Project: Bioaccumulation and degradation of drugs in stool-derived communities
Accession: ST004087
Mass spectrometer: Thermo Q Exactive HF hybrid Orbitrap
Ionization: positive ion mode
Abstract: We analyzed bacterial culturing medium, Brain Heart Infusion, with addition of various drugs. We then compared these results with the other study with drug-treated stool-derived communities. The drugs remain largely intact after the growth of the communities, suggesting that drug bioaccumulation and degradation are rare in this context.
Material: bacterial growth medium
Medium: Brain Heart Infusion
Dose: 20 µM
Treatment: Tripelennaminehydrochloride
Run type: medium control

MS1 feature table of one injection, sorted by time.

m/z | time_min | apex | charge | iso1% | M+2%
342.2138 | 2.67 | 6.8e5 | - | - | -
773.4299 | 2.67 | 6.0e5 | - | - | -
255.1452 | 2.67 | 5.0e5 | - | - | -
485.2724 | 2.67 | 4.9e5 | - | - | -
69.8116 | 2.67 | 4.2e5 | - | - | -
111.0442 | 2.67 | 3.8e5 | - | - | -
506.2809 | 2.67 | 3.7e5 | - | - | -
61.7816 | 2.67 | 3.7e5 | - | - | -
328.1388 | 2.67 | 3.6e5 | - | - | -
421.2289 | 2.67 | 3.4e5 | - | - | -
173.1285 | 2.67 | 3.2e5 | - | - | -
373.2810 | 2.68 | 3.0e6 | 1 | 20 | -
527.2464 | 2.68 | 2.7e6 | - | - | -
279.1010 | 2.68 | 2.6e6 | - | - | -
281.1133 | 2.68 | 2.4e6 | 1 | 21 | -
562.2539 | 2.68 | 2.0e6 | 1 | 24 | -
465.2821 | 2.68 | 1.8e6 | - | - | -
458.2607 | 2.68 | 1.6e6 | - | - | -
366.1639 | 2.68 | 1.5e6 | - | - | -
401.2032 | 2.68 | 1.5e6 | - | - | -
262.1286 | 2.68 | 1.3e6 | - | - | -
195.1129 | 2.68 | 9.3e5 | - | - | -
590.3025 | 2.68 | 9.0e5 | - | - | -
275.1237 | 2.68 | 8.6e5 | - | - | -
388.2076 | 2.68 | 6.7e5 | - | - | -
464.2144 | 2.68 | 6.7e5 | - | - | -
86.0443 | 2.68 | 5.2e5 | - | - | -
549.2276 | 2.68 | 4.7e5 | - | - | -
498.3401 | 2.68 | 4.5e5 | - | - | -
423.2350 | 2.68 | 4.4e5 | - | - | -
328.1487 | 2.68 | 3.7e5 | - | - | -
183.1130 | 2.68 | 3.5e5 | - | - | -
575.2824 | 2.68 | 4.3e6 | 1 | 48 | 11
244.1294 | 2.68 | 4.1e6 | 1 | 11 | -
306.1660 | 2.68 | 4.0e6 | 1 | 12 | -
157.0609 | 2.68 | 1.8e6 | - | - | -
546.2768 | 2.68 | 1.5e6 | - | - | -
230.1139 | 2.68 | 1.2e6 | - | - | -
325.1487 | 2.68 | 8.8e5 | - | - | -
333.1404 | 2.68 | 8.2e5 | - | - | -
